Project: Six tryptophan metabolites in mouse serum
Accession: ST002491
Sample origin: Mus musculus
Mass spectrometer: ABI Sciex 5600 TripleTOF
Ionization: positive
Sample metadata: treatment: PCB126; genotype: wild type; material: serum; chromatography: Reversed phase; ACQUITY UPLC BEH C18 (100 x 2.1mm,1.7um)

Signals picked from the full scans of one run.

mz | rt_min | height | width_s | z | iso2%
140.995 | 0.52 | 1.8e2 | 36 | - | -
161.096 | 0.52 | 1.7e2 | 38 | - | -
421.249 | 0.52 | 1.5e2 | 24 | - | -
53.844 | 0.52 | 1.4e2 | 38 | - | -
613.412 | 0.60 | 3.0e2 | 29 | - | -
485.354 | 0.64 | 2.5e2 | 24 | - | -
431.227 | 0.64 | 2.4e2 | 29 | - | -
275.165 | 0.64 | 1.9e2 | 24 | - | -
365.253 | 0.64 | 1.9e2 | 17 | - | -
771.507 | 0.68 | 5.8e2 | 26 | - | -
741.499 | 0.68 | 5.3e2 | 19 | - | -
524.349 | 0.68 | 4.7e2 | 12 | - | -
581.352 | 0.68 | 4.7e2 | 12 | - | -
384.297 | 0.68 | 4.6e2 | 17 | - | -
518.301 | 0.68 | 4.1e2 | 10 | - | -
785.528 | 0.68 | 3.9e2 | 17 | - | -
556.404 | 0.68 | 3.9e2 | 10 | - | -
330.162 | 0.68 | 3.5e2 | 31 | - | -
541.352 | 0.68 | 3.3e2 | 38 | - | -
641.409 | 0.68 | 3.3e2 | 14 | - | -
580.417 | 0.68 | 3.1e2 | 10 | - | -
406.288 | 0.68 | 2.6e2 | 26 | - | -
301.077 | 0.68 | 2.4e2 | 19 | - | -
272.880 | 0.68 | 2.2e2 | 24 | - | -
498.328 | 0.68 | 2.2e2 | 40 | - | -
730.497 | 0.68 | 2.2e2 | 17 | - | -
327.141 | 0.68 | 2.1e2 | 24 | - | -
354.248 | 0.68 | 1.9e2 | 17 | - | -
211.059 | 0.68 | 1.6e2 | 14 | - | -
300.150 | 0.68 | 1.4e2 | 14 | - | -
253.836 | 0.68 | 1.4e2 | 14 | - | -
277.861 | 0.68 | 1.2e2 | 12 | - | -
537.330 | 0.68 | 1.1e2 | 14 | - | -
210.932 | 0.71 | 1.7e2 | 14 | - | -
239.088 | 0.71 | 1.3e2 | 14 | - | -
167.917 | 0.71 | 1.2e2 | 14 | - | -
176.983 | 0.75 | 1.4e2 | 19 | - | -
656.465 | 0.83 | 3.0e2 | 33 | - | -
67.021 | 0.87 | 1.1e3 | 7 | - | -
182.962 | 0.87 | 9.4e2 | 7 | - | -
653.447 | 0.87 | 5.1e2 | 10 | - | -
503.282 | 0.91 | 9.8e2 | 7 | - | -
735.449 | 0.91 | 8.6e2 | 10 | - | -
503.318 | 0.91 | 7.7e2 | 7 | - | -
589.356 | 0.95 | 8.4e2 | 17 | - | -
533.329 | 0.99 | 2.2e3 | 14 | - | -
591.372 | 0.99 | 2.1e3 | 14 | - | -
649.413 | 1.03 | 2.2e3 | 21 | - | -
633.383 | 1.03 | 1.8e3 | 17 | - | -
561.324 | 1.07 | 1.5e3 | 31 | - | -
156.077 | 1.07 | 1.3e3 | 24 | - | -
619.365 | 1.11 | 1.6e3 | 26 | - | -
605.387 | 1.15 | 2.2e3 | 12 | - | -
539.343 | 1.15 | 2.0e3 | 19 | - | -
771.504 | 1.15 | 1.8e3 | 12 | - | -
419.079 | 1.15 | 1.6e3 | 12 | - | -
541.395 | 1.19 | 2.2e3 | 19 | - | -
641.447 | 1.19 | 1.9e3 | 17 | - | -
98.984 | 1.19 | 7.5e2 | 33 | - | -
365.105 | 1.23 | 2.1e3 | 17 | - | -
330.071 | 1.23 | 1.5e3 | 10 | - | -
351.236 | 1.23 | 1.3e3 | 12 | - | -
205.081 | 1.23 | 9.9e2 | 12 | - | -
677.406 | 1.23 | 6.0e2 | 10 | - | -
60.044 | 1.27 | 2.0e3 | 7 | - | -
367.269 | 1.27 | 2.0e3 | 451 | - | -
625.415 | 1.27 | 1.9e3 | 119 | - | -
285.279 | 1.27 | 1.5e3 | 24 | - | -
279.182 | 1.27 | 9.2e2 | 12 | - | -
329.192 | 1.31 | 1.9e3 | 7 | - | -
271.152 | 1.31 | 1.7e3 | 14 | - | -
270.966 | 1.31 | 8.1e2 | 31 | - | -
409.279 | 1.35 | 1.5e3 | 102 | - | -
371.205 | 1.35 | 7.5e2 | 21 | - | -
53.013 | 1.39 | 9.9e2 | 17 | - | -
397.131 | 1.39 | 8.0e2 | 17 | - | -
429.247 | 1.39 | 5.5e2 | 29 | - | -
113.034 | 1.43 | 2.0e3 | 10 | - | -
733.101 | 1.43 | 1.8e3 | 12 | - | -
584.407 | 1.43 | 1.7e3 | 19 | - | -
697.466 | 1.43 | 1.3e3 | 21 | - | -
437.276 | 1.43 | 1.2e3 | 24 | - | -
387.007 | 1.43 | 9.9e2 | 24 | - | -
233.113 | 1.43 | 8.3e2 | 12 | - | -
387.198 | 1.43 | 6.0e2 | 40 | - | -
231.159 | 1.43 | 5.0e2 | 55 | - | -
343.172 | 1.47 | 1.8e3 | 52 | - | -
459.258 | 1.47 | 1.7e3 | 26 | - | -
336.978 | 1.47 | 1.5e3 | 7 | - | -
318.071 | 1.47 | 1.4e3 | 10 | - | -
656.429 | 1.47 | 1.4e3 | 124 | - | -
445.277 | 1.47 | 1.3e3 | 19 | - | -
332.212 | 1.47 | 1.2e3 | 21 | - | -
597.418 | 1.47 | 1.2e3 | 12 | - | -
445.243 | 1.47 | 8.1e2 | 31 | - | -
417.016 | 1.47 | 7.3e2 | 29 | - | -
229.154 | 1.51 | 2.1e3 | 24 | - | -
205.986 | 1.51 | 2.0e3 | 12 | - | -
324.014 | 1.51 | 1.6e3 | 19 | - | -
293.072 | 1.51 | 1.3e3 | 14 | - | -
174.992 | 1.51 | 3.1e2 | 24 | - | -
251.064 | 1.55 | 1.2e3 | 10 | - | -
332.959 | 1.55 | 7.9e2 | 21 | - | -
663.425 | 1.55 | 4.6e2 | 24 | - | -
164.920 | 1.55 | 4.4e2 | 43 | - | -
353.016 | 1.59 | 2.0e3 | 26 | - | -
322.107 | 1.59 | 1.4e3 | 10 | - | -
262.984 | 1.59 | 1.1e3 | 21 | - | -
171.149 | 1.59 | 1.1e3 | 24 | - | -
337.044 | 1.59 | 9.3e2 | 24 | - | -
355.018 | 1.59 | 7.5e2 | 12 | - | -
727.484 | 1.59 | 7.2e2 | 21 | - | -
231.034 | 1.59 | 5.9e2 | 12 | - | -
364.981 | 1.59 | 5.1e2 | 12 | - | -
142.939 | 1.59 | 4.9e2 | 31 | - | -
416.015 | 1.59 | 4.7e2 | 14 | - | -
303.006 | 1.59 | 4.6e2 | 24 | - | -
264.986 | 1.59 | 4.6e2 | 17 | - | -
691.424 | 1.59 | 4.1e2 | 12 | - | -
189.992 | 1.59 | 3.6e2 | 14 | - | -
351.020 | 1.59 | 3.6e2 | 24 | - | -
231.011 | 1.59 | 3.2e2 | 12 | - | -
275.007 | 1.63 | 1.9e3 | 29 | - | -
372.976 | 1.63 | 1.8e3 | 24 | - | -
319.982 | 1.63 | 1.7e3 | 19 | 1 | -
162.997 | 1.63 | 1.0e3 | 24 | - | -
73.028 | 1.63 | 6.9e2 | 26 | - | -
503.317 | 1.63 | 6.0e2 | 38 | - | -
366.025 | 1.63 | 5.2e2 | 12 | - | -
481.336 | 1.63 | 5.1e2 | 48 | - | -
261.977 | 1.63 | 4.4e2 | 17 | - | -
470.035 | 1.63 | 4.2e2 | 19 | - | -
334.000 | 1.63 | 4.2e2 | 21 | - | -
55.017 | 1.63 | 4.0e2 | 26 | - | -
368.272 | 1.63 | 3.7e2 | 14 | - | -
268.063 | 1.63 | 3.1e2 | 10 | - | -
367.032 | 1.63 | 3.0e2 | 24 | - | -
458.004 | 1.63 | 3.0e2 | 12 | - | -
184.981 | 1.63 | 2.9e2 | 26 | - | -
589.352 | 1.63 | 2.7e2 | 31 | - | -
363.974 | 1.67 | 5.8e2 | 14 | - | -
531.312 | 1.67 | 4.7e2 | 43 | - | -
343.062 | 1.67 | 4.7e2 | 26 | - | -
304.930 | 1.67 | 4.5e2 | 24 | - | -
254.983 | 1.67 | 4.0e2 | 14 | - | -
287.980 | 1.67 | 3.8e2 | 26 | - | -
349.008 | 1.67 | 3.4e2 | 14 | - | -
358.927 | 1.67 | 3.0e2 | 14 | - | -
216.130 | 1.67 | 2.6e2 | 12 | - | -
288.984 | 1.67 | 2.3e2 | 19 | - | -
435.013 | 1.70 | 6.7e2 | 26 | - | -
145.965 | 1.70 | 3.3e2 | 29 | - | -
294.976 | 1.70 | 2.9e2 | 19 | - | -
412.853 | 1.70 | 2.6e2 | 21 | - | -
583.368 | 1.74 | 4.3e2 | 12 | - | -
554.364 | 1.74 | 4.0e2 | 14 | - | -
259.030 | 1.78 | 1.2e3 | 21 | - | -
394.956 | 1.78 | 5.9e2 | 24 | - | -
230.983 | 1.78 | 5.0e2 | 21 | - | -
197.079 | 1.78 | 4.7e2 | 43 | - | -
387.942 | 1.82 | 1.5e3 | 24 | - | -
213.980 | 1.82 | 1.1e3 | 29 | 1 | 40
270.922 | 1.82 | 9.5e2 | 24 | - | -
388.948 | 1.82 | 9.3e2 | 19 | - | -
431.902 | 1.82 | 7.3e2 | 21 | - | -
292.981 | 1.82 | 6.8e2 | 24 | - | -
406.004 | 1.82 | 6.4e2 | 19 | - | -
272.967 | 1.82 | 6.1e2 | 26 | - | -
410.924 | 1.82 | 6.0e2 | 21 | - | -
410.003 | 1.82 | 5.5e2 | 21 | - | -
429.981 | 1.82 | 5.4e2 | 14 | - | -
450.985 | 1.82 | 4.9e2 | 19 | - | -
208.930 | 1.82 | 4.7e2 | 21 | - | -
307.984 | 1.82 | 4.5e2 | 21 | - | -
292.904 | 1.82 | 4.0e2 | 19 | - | -
312.962 | 1.82 | 3.7e2 | 14 | - | -
347.931 | 1.82 | 3.7e2 | 21 | - | -
281.107 | 1.82 | 3.5e2 | 24 | - | -
653.447 | 1.82 | 3.4e2 | 40 | - | -
210.925 | 1.82 | 3.3e2 | 24 | - | -
325.948 | 1.82 | 3.3e2 | 17 | - | -
172.953 | 1.82 | 3.0e2 | 31 | - | -
388.238 | 1.82 | 2.8e2 | 17 | - | -
606.390 | 1.82 | 2.5e2 | 14 | - | -
171.990 | 1.82 | 2.2e2 | 12 | - | -
356.999 | 1.86 | 1.5e3 | 21 | - | -
189.956 | 1.86 | 1.1e3 | 29 | - | -
199.094 | 1.86 | 7.7e2 | 48 | - | -
217.951 | 1.86 | 7.5e2 | 26 | - | -
409.922 | 1.86 | 6.2e2 | 26 | - | -
156.981 | 1.86 | 6.1e2 | 31 | - | -
254.951 | 1.86 | 6.0e2 | 19 | - | -
329.157 | 1.86 | 6.0e2 | 48 | - | -
271.116 | 1.86 | 5.2e2 | 26 | - | -
374.223 | 1.86 | 5.1e2 | 38 | - | -
677.412 | 1.86 | 5.0e2 | 14 | - | -
490.307 | 1.86 | 4.8e2 | 29 | - | -
637.452 | 1.86 | 4.7e2 | 43 | - | -
199.940 | 1.86 | 4.4e2 | 21 | - | -
476.290 | 1.86 | 4.3e2 | 26 | - | -
